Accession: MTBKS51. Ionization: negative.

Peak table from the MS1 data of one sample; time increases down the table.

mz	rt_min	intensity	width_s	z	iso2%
691.530	16.09	1.3e1	4	-	-
655.503	16.10	3.6e1	7	-	-
160.845	16.10	2.1e1	3	-	-
135.893	16.10	1.5e1	4	-	-
174.865	16.10	1.0e1	5	-	-
376.708	16.10	5.6e0	2	-	-
142.932	16.11	5.3e0	3	-	-
201.857	16.12	2.8e1	5	-	-
308.751	16.13	2.1e1	12	-	-
637.151	16.13	1.4e1	6	-	-
341.720	16.13	7.1e0	5	-	-
656.505	16.13	2.0e1	5	-	-
708.445	16.14	1.7e1	6	-	-
306.744	16.14	1.3e1	4	-	-
169.880	16.14	1.2e1	6	-	-
433.331	16.15	2.0e1	5	-	-
185.866	16.16	9.1e0	10	-	-
343.718	16.16	6.1e0	6	-	-
263.161	16.17	2.3e1	4	-	-
199.800	16.17	1.5e1	3	-	-
669.487	16.17	1.0e1	5	-	-
714.182	16.18	2.1e1	5	-	-
219.825	16.18	1.2e1	3	-	-
195.809	16.19	2.9e1	4	-	-
184.863	16.19	2.5e1	2	-	-
190.857	16.19	1.1e1	4	-	-
160.917	16.19	9.1e0	4	-	-
174.864	16.19	9.1e0	3	-	-
902.690	16.19	9.1e0	5	-	-
775.419	16.19	9.1e0	5	-	-
174.873	16.19	7.0e0	7	-	-
467.319	16.20	3.7e1	8	-	-
573.426	16.20	2.9e1	4	-	-
925.239	16.20	2.5e1	6	-	-
103.918	16.20	9.1e0	3	-	-
123.902	16.20	7.1e0	5	-	-
406.265	16.22	3.2e1	6	-	-
201.856	16.22	3.2e1	6	-	-
263.167	16.22	2.3e1	4	-	-
645.480	16.22	7.1e0	4	-	-
782.377	16.22	6.1e0	5	-	-
197.804	16.23	2.6e1	20	-	-
199.804	16.23	1.6e1	5	-	-
210.819	16.23	8.1e0	4	-	-
698.489	16.23	5.7e0	4	-	-
358.715	16.23	4.1e0	4	-	-
887.700	16.24	1.3e1	4	-	-
325.183	16.24	3.3e1	7	-	-
235.816	16.25	1.2e1	6	-	-
144.923	16.26	3.5e1	14	-	-
805.618	16.26	1.5e1	4	-	-
256.100	16.26	7.1e0	6	-	-
707.462	16.27	2.9e1	6	-	-
451.310	16.27	1.9e1	6	-	-
135.898	16.29	1.2e1	6	-	-
132.922	16.29	9.6e0	6	-	-
123.907	16.29	8.1e0	10	-	-
465.339	16.30	1.6e1	6	-	-
339.199	16.30	1.4e1	5	-	-
102.929	16.30	1.3e1	11	-	-
1002.239	16.30	9.5e0	8	-	-
505.179	16.30	7.4e0	4	-	-
901.664	16.30	1.5e1	3	-	-
102.945	16.30	1.3e1	4	-	-
468.309	16.30	1.0e1	3	-	-
201.852	16.32	2.9e1	6	-	-
925.219	16.32	2.8e1	5	-	-
145.926	16.32	9.1e0	5	-	-
667.495	16.33	1.9e1	5	-	-
709.527	16.33	1.8e1	4	-	-
568.960	16.33	5.1e0	5	-	-
162.840	16.34	2.7e1	5	-	-
199.798	16.34	1.3e1	7	-	-
466.326	16.34	7.1e0	6	-	-
153.869	16.34	6.1e0	5	-	-
132.926	16.34	5.8e0	3	-	-
195.812	16.35	3.3e1	8	-	-
713.165	16.35	2.6e1	5	-	-
583.380	16.35	9.1e0	3	-	-
697.515	16.35	1.5e1	5	-	-
486.283	16.35	1.0e1	4	-	-
182.982	16.35	1.0e1	8	-	-
164.839	16.36	1.0e1	6	-	-
325.188	16.37	2.6e1	7	-	-
237.817	16.37	4.1e0	5	-	-
597.387	16.38	1.7e1	3	-	-
641.423	16.38	1.4e1	3	-	-
125.875	16.38	5.2e0	4	-	-
102.949	16.39	9.4e0	3	-	-
713.184	16.40	2.8e1	4	-	-
220.823	16.40	1.3e1	4	-	-
164.835	16.41	1.4e1	10	-	-
494.096	16.41	7.1e0	4	-	-
465.325	16.41	2.4e1	2	-	-
707.469	16.41	2.2e1	5	-	-
178.840	16.41	9.2e0	4	-	-
120.894	16.41	7.1e0	5	-	-
485.277	16.42	2.6e1	7	-	-
926.243	16.42	2.1e1	4	-	-
102.929	16.43	1.2e1	4	-	-
597.425	16.43	1.1e1	3	-	-
845.623	16.43	6.8e0	5	-	-
467.304	16.44	2.3e1	4	-	-
469.321	16.44	4.1e0	3	-	-
118.924	16.45	1.2e1	4	-	-
927.233	16.45	9.4e0	2	-	-
123.901	16.45	9.1e0	5	-	-
325.179	16.46	2.7e1	8	-	-
467.313	16.46	2.1e1	6	-	-
407.267	16.46	1.4e1	6	-	-
114.932	16.46	2.0e1	8	-	-
757.415	16.47	3.5e1	3	-	-
613.453	16.47	2.9e1	3	-	-
145.921	16.47	1.1e1	3	-	-
132.902	16.47	1.0e1	4	-	-
452.309	16.47	7.1e0	4	-	-
201.855	16.48	2.8e1	12	-	-
926.211	16.48	1.8e1	5	-	-
197.854	16.48	1.2e1	7	-	-
219.841	16.48	1.1e1	2	-	-
184.861	16.49	3.1e1	13	-	-
218.827	16.49	2.1e1	7	-	-
614.446	16.49	1.8e1	3	-	-
182.987	16.49	1.3e1	2	-	-
901.664	16.50	3.5e1	5	1	-
789.229	16.50	1.0e1	4	-	-
395.247	16.50	8.8e0	5	-	-
233.163	16.50	7.1e0	4	-	-
925.224	16.51	3.2e1	14	-	-
102.929	16.52	1.1e1	4	-	-
482.334	16.52	1.3e1	5	-	-
102.935	16.52	1.3e1	10	-	-
613.446	16.53	3.6e1	6	-	-
406.267	16.53	2.9e1	8	-	-
509.343	16.53	2.6e1	4	-	-
513.281	16.53	1.5e1	4	-	-
162.837	16.54	2.1e1	3	-	-
136.889	16.55	3.6e1	4	-	-
790.214	16.55	6.5e0	4	-	-
197.809	16.56	3.4e1	7	-	-
120.994	16.56	3.1e1	5	-	-
195.806	16.56	2.8e1	4	-	-
692.555	16.56	9.6e0	5	-	-
902.661	16.57	3.0e1	3	-	-
684.489	16.57	2.8e1	6	-	-
887.661	16.57	1.7e1	3	-	-
709.524	16.57	1.6e1	4	-	-
780.432	16.57	9.1e0	6	-	-
263.161	16.58	2.1e1	4	-	-
168.990	16.58	8.1e0	4	-	-
454.327	16.58	7.2e0	4	-	-
325.186	16.59	2.5e1	3	-	-
714.189	16.59	1.3e1	5	-	-
479.359	16.59	1.3e1	3	-	-
339.196	16.59	1.1e1	4	-	-
656.427	16.59	6.2e0	3	-	-
685.500	16.60	1.6e1	6	-	-
293.178	16.61	3.6e1	11	-	-
101.930	16.61	3.6e1	14	-	-
132.867	16.61	9.1e0	8	-	-
199.795	16.62	1.0e1	9	-	-
916.682	16.62	6.1e0	7	-	-
902.670	16.62	2.6e1	3	-	-
197.857	16.62	8.1e0	4	-	-
751.548	16.62	7.5e0	7	-	-
655.433	16.63	1.1e1	4	-	-
1003.279	16.63	6.1e0	5	-	-
728.495	16.63	5.2e0	3	-	-
714.484	16.64	2.2e1	6	-	-
789.197	16.64	1.3e1	5	-	-
887.650	16.64	1.1e1	4	-	-
493.369	16.64	9.1e0	4	-	-
256.092	16.64	5.9e0	3	-	-
120.999	16.67	8.1e0	3	-	-
184.865	16.68	2.8e1	5	-	-
135.893	16.68	2.2e1	3	-	-
806.622	16.68	8.1e0	3	-	-
218.827	16.68	3.0e1	4	-	-
485.277	16.68	2.3e1	3	-	-
407.259	16.68	1.1e1	5	-	-
641.396	16.68	9.1e0	5	-	-
1002.273	16.69	1.0e1	4	-	-
125.927	16.70	1.7e1	4	-	-
195.808	16.71	1.8e1	5	-	-
805.610	16.71	1.7e1	4	-	-
220.819	16.72	1.3e1	5	-	-
118.901	16.72	1.2e1	10	-	-
653.498	16.73	1.7e1	7	-	-
499.394	16.73	7.1e0	8	-	-
339.203	16.74	1.1e1	7	-	-
201.858	16.75	3.2e1	8	-	-
763.569	16.75	1.5e1	5	-	-
182.985	16.75	1.4e1	4	-	-
160.839	16.75	1.3e1	4	-	-
715.161	16.75	1.1e1	7	-	-
132.988	16.75	1.0e1	5	-	-
486.284	16.75	9.8e0	4	-	-
162.840	16.75	9.1e0	6	-	-
712.525	16.75	7.4e0	3	-	-
685.480	16.76	1.6e1	4	-	-
625.434	16.76	1.4e1	4	-	-
709.512	16.76	1.2e1	4	-	-
263.164	16.77	2.8e1	5	-	-
684.498	16.77	1.8e1	8	-	-
160.913	16.78	8.1e0	4	-	-
457.320	16.79	1.0e1	5	-	-
708.486	16.79	6.1e0	5	-	-
807.642	16.80	1.1e1	3	-	-
184.861	16.82	2.1e1	3	-	-
162.837	16.82	8.1e0	4	-	-
695.533	16.83	2.4e1	5	-	-
406.274	16.84	3.0e1	3	-	-
222.830	16.84	1.0e1	5	-	-
672.489	16.84	7.6e0	5	-	-
683.508	16.84	3.1e1	4	-	-
901.664	16.85	3.3e1	7	-	-
527.392	16.85	1.9e1	3	-	-
383.189	16.85	1.4e1	3	-	-
1119.822	16.85	1.1e1	4	-	-
1119.845	16.86	1.1e1	6	-	-
815.598	16.86	1.0e1	8	-	-
218.822	16.88	3.0e1	14	-	-
132.872	16.89	1.3e1	8	-	-
198.865	16.89	1.1e1	5	-	-
195.803	16.89	8.1e0	3	-	-
925.214	16.90	3.7e1	5	-	-
220.820	16.90	1.4e1	4	-	-
700.524	16.90	1.1e1	5	-	-
384.175	16.90	5.1e0	4	-	-
482.333	16.90	1.2e1	4	-	-
118.930	16.90	6.6e0	5	-	-
325.183	16.91	2.5e1	3	-	-
125.926	16.91	1.4e1	7	-	-
160.842	16.91	8.0e0	5	-	-
682.532	16.92	1.0e1	5	-	-
222.838	16.93	1.5e1	5	-	-
145.922	16.95	8.0e0	3	-	-
293.171	16.95	2.1e1	3	-	-
263.164	16.96	2.2e1	8	-	-
681.508	16.96	2.2e1	4	-	-
182.985	16.96	1.9e1	6	-	-
577.442	16.96	1.7e1	5	-	-
1001.270	16.96	1.5e1	7	-	-
585.381	16.96	1.5e1	5	-	-
527.381	16.96	1.0e1	4	-	-
916.690	16.96	6.1e0	7	-	-
123.901	16.96	6.1e0	4	-	-
473.272	16.97	1.4e1	7	-	-
132.896	16.97	1.1e1	5	-	-
701.515	16.97	7.1e0	6	-	-
501.116	16.97	6.1e0	3	-	-
679.406	16.98	2.7e1	4	-	-
789.217	16.98	1.4e1	4	-	-
479.343	16.98	1.3e1	4	-	-
201.853	16.99	3.0e1	3	-	-
901.660	16.99	1.6e1	4	-	-
466.344	16.99	1.6e1	3	-	-
573.435	16.99	1.0e1	4	-	-
236.814	17.00	2.3e1	5	-	-
638.148	17.01	6.1e0	3	-	-
578.424	17.01	5.8e0	4	-	-
485.290	17.02	3.3e1	4	-	-
572.423	17.02	3.2e1	5	-	-
118.900	17.02	2.7e1	7	-	-
162.839	17.02	2.4e1	5	-	-
599.371	17.02	1.4e1	5	-	-
547.391	17.02	8.1e0	4	-	-
542.419	17.02	8.1e0	2	-	-
132.868	17.03	2.7e1	5	-	-
395.253	17.03	9.1e0	3	-	-
242.174	17.04	3.4e1	4	-	-
541.419	17.05	2.9e1	6	-	-
197.806	17.05	2.7e1	6	-	-
195.806	17.05	2.2e1	5	-	-
573.423	17.05	1.5e1	6	-	-
577.424	17.05	1.1e1	3	-	-
1199.860	17.05	6.1e0	3	-	-
713.174	17.06	3.6e1	16	-	-
198.866	17.06	1.8e1	6	-	-
682.530	17.06	1.5e1	4	-	-
685.472	17.06	1.2e1	4	-	-
492.113	17.06	1.1e1	3	-	-
1119.822	17.06	1.0e1	4	-	-
438.344	17.06	2.9e1	3	-	-
184.864	17.06	2.5e1	21	-	-
220.823	17.08	3.3e1	4	-	-
235.818	17.08	2.2e1	6	-	-
695.533	17.08	2.0e1	4	-	-
125.928	17.09	1.5e1	10	-	-
198.861	17.09	1.5e1	5	-	-
805.618	17.10	2.5e1	12	-	-
700.490	17.10	2.3e1	6	-	-
238.835	17.10	1.1e1	5	-	-
222.839	17.11	2.1e1	7	-	-
132.897	17.11	2.1e1	8	-	-
120.896	17.11	1.2e1	13	-	-
903.683	17.11	6.7e0	5	-	-
982.536	17.12	5.1e0	5	-	-
118.927	17.12	1.2e1	6	-	-
979.771	17.12	8.1e0	4	-	-
263.165	17.14	2.6e1	5	-	-
293.179	17.14	1.8e1	5	-	-
425.099	17.14	1.0e1	5	-	-
195.813	17.14	9.1e0	7	-	-
236.820	17.15	2.9e1	7	-	-
572.406	17.15	1.9e1	5	-	-
639.425	17.15	9.1e0	4	-	-
817.498	17.16	4.1e0	5	-	-
197.858	17.17	1.5e1	7	-	-
585.383	17.17	2.2e1	3	-	-
496.351	17.17	1.4e1	3	-	-
180.838	17.17	4.1e0	7	-	-
137.892	17.18	1.8e1	8	-	-
573.174	17.18	1.2e1	4	-	-
483.347	17.19	2.4e1	4	-	-
695.537	17.19	1.6e1	4	-	-
684.493	17.19	1.5e1	3	-	-
686.510	17.19	4.1e0	4	-	-
184.866	17.20	2.3e1	11	-	-
764.574	17.20	1.4e1	5	-	-
150.890	17.20	1.4e1	4	-	-
691.532	17.21	2.6e1	5	-	-
264.166	17.21	1.0e1	6	-	-
693.510	17.21	8.8e0	8	-	-
527.433	17.22	2.9e1	9	-	-
751.581	17.22	1.8e1	4	-	-
118.928	17.22	9.6e0	5	-	-
132.863	17.22	8.2e0	5	-	-
697.492	17.23	2.7e1	3	-	-
806.610	17.23	1.8e1	3	-	-
486.288	17.23	1.2e1	3	-	-
541.423	17.23	1.1e1	5	-	-
705.464	17.23	1.0e1	4	-	-
1338.996	17.23	7.1e0	3	-	-
201.859	17.23	3.1e1	3	-	-
198.861	17.23	1.7e1	6	-	-
312.832	17.23	9.1e0	8	-	-
160.921	17.23	6.1e0	3	-	-
529.310	17.23	5.1e0	7	-	-
901.697	17.25	1.3e1	4	-	-
236.818	17.26	3.1e1	3	-	-
805.625	17.26	3.0e1	3	-	-
125.928	17.26	1.1e1	4	-	-
568.941	17.26	4.1e0	5	-	-
220.820	17.27	1.7e1	3	-	-
197.808	17.27	1.5e1	3	-	-
637.133	17.27	1.3e1	4	-	-
741.494	17.27	1.0e1	5	-	-
256.098	17.27	8.1e0	3	-	-
611.420	17.27	7.7e0	7	-	-
236.815	17.28	3.0e1	7	-	-
466.346	17.28	2.8e1	3	-	-
692.523	17.28	2.0e1	7	-	-
349.231	17.28	1.8e1	6	-	-
707.465	17.28	1.2e1	5	-	-
573.188	17.28	1.1e1	6	-	-
118.900	17.28	3.7e1	10	-	-
453.338	17.28	8.1e0	4	-	-
150.890	17.30	1.9e1	7	-	-
695.517	17.30	1.6e1	6	-	-
572.436	17.30	1.6e1	4	-	-
763.555	17.30	1.5e1	4	-	-
655.492	17.30	1.3e1	5	-	-
102.931	17.31	1.4e1	7	-	-
264.159	17.32	8.1e0	5	-	-
439.372	17.32	8.1e0	5	-	-
806.612	17.33	2.7e1	5	-	-
114.934	17.33	1.6e1	5	-	-
219.825	17.34	1.1e1	6	-	-
1002.256	17.34	1.1e1	8	-	-
903.653	17.34	1.0e1	4	-	-
263.166	17.34	2.6e1	4	-	-
197.811	17.34	1.5e1	6	-	-
162.843	17.34	9.1e0	6	-	-
185.864	17.34	6.1e0	3	-	-
714.195	17.35	1.5e1	10	-	-
700.505	17.36	2.8e1	5	-	-
926.229	17.36	2.4e1	12	-	-
599.386	17.36	1.1e1	5	-	-
277.159	17.36	9.1e0	4	-	-
466.332	17.37	2.4e1	5	-	-
721.507	17.37	1.6e1	7	-	-
120.894	17.37	6.4e0	3	-	-
137.893	17.38	2.0e1	12	-	-
132.901	17.38	2.0e1	5	-	-
723.545	17.38	1.4e1	5	-	-
486.277	17.38	1.1e1	4	-	-
789.504	17.38	8.1e0	3	-	-
683.496	17.39	3.2e1	7	-	-
873.570	17.39	6.1e0	6	-	-
195.811	17.39	1.5e1	5	-	-
713.511	17.39	1.1e1	3	-	-
132.995	17.39	9.1e0	2	-	-
738.591	17.39	8.1e0	4	-	-
197.858	17.40	9.1e0	5	-	-
482.329	17.41	2.6e1	11	-	-
263.160	17.41	2.4e1	12	-	-
1181.835	17.41	7.1e0	4	-	-
820.554	17.41	5.1e0	5	-	-
797.594	17.42	4.6e0	4	-	-
